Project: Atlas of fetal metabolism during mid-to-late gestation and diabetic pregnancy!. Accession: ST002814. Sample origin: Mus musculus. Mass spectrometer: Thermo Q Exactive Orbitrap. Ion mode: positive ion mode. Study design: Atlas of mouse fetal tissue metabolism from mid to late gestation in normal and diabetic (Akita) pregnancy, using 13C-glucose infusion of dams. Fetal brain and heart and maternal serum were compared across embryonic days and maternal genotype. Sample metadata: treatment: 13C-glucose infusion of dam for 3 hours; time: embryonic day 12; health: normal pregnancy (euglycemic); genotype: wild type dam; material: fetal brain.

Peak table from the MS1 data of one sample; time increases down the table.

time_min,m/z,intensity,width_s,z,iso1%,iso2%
0.35,468.3871,4.4e3,20,-,-,-
0.46,309.1793,4.3e3,31,-,-,-
0.51,212.0619,6.6e4,38,-,-,-
0.51,212.1360,1.7e4,54,-,-,-
0.51,212.0507,1.4e4,20,-,-,-
0.51,234.0378,5.6e3,24,-,-,-
0.51,143.0697,4.0e3,24,-,-,-
0.51,187.0706,3.7e3,54,-,-,-
0.58,171.1196,7.6e3,38,-,-,-
0.58,194.1534,7.3e3,48,-,-,-
0.58,257.0984,5.1e3,65,-,-,-
0.58,184.0725,4.6e3,37,-,-,-
0.58,254.1486,4.5e3,27,-,-,-
0.58,117.0908,4.4e3,38,-,-,-
0.58,163.0747,4.3e3,44,-,-,-
0.58,174.0755,3.8e3,30,-,-,-
0.75,142.0259,4.9e3,44,-,-,-
0.75,126.0740,4.0e3,24,-,-,-
0.80,212.1745,4.8e4,57,-,-,-
0.80,97.9914,4.3e3,54,-,-,-
0.86,171.1848,1.2e4,61,-,-,-
0.86,234.0637,5.2e3,34,-,-,-
0.86,239.1279,5.1e3,41,-,-,-
0.91,175.1071,4.8e3,41,-,-,-
0.91,241.1436,4.3e3,31,-,-,-
0.97,391.9587,5.5e3,61,-,-,-
0.97,234.1152,5.5e3,61,-,-,-
0.97,236.0803,5.0e3,30,-,-,-
0.97,146.1169,4.6e3,30,-,-,-
0.97,424.3607,4.2e3,21,-,-,-
0.97,472.2062,4.0e3,44,-,-,-
0.97,209.1528,3.9e3,31,-,-,-
1.03,212.0721,9.4e3,24,-,-,-
1.08,258.1518,5.6e3,34,-,-,-
1.08,182.0474,5.2e3,31,-,-,-
1.08,118.0517,5.1e3,30,-,-,-
1.08,161.1166,4.8e3,37,-,-,-
1.08,315.1487,4.4e3,61,-,-,-
1.08,233.9813,4.1e3,51,-,-,-
1.14,104.0741,4.9e3,17,-,-,-
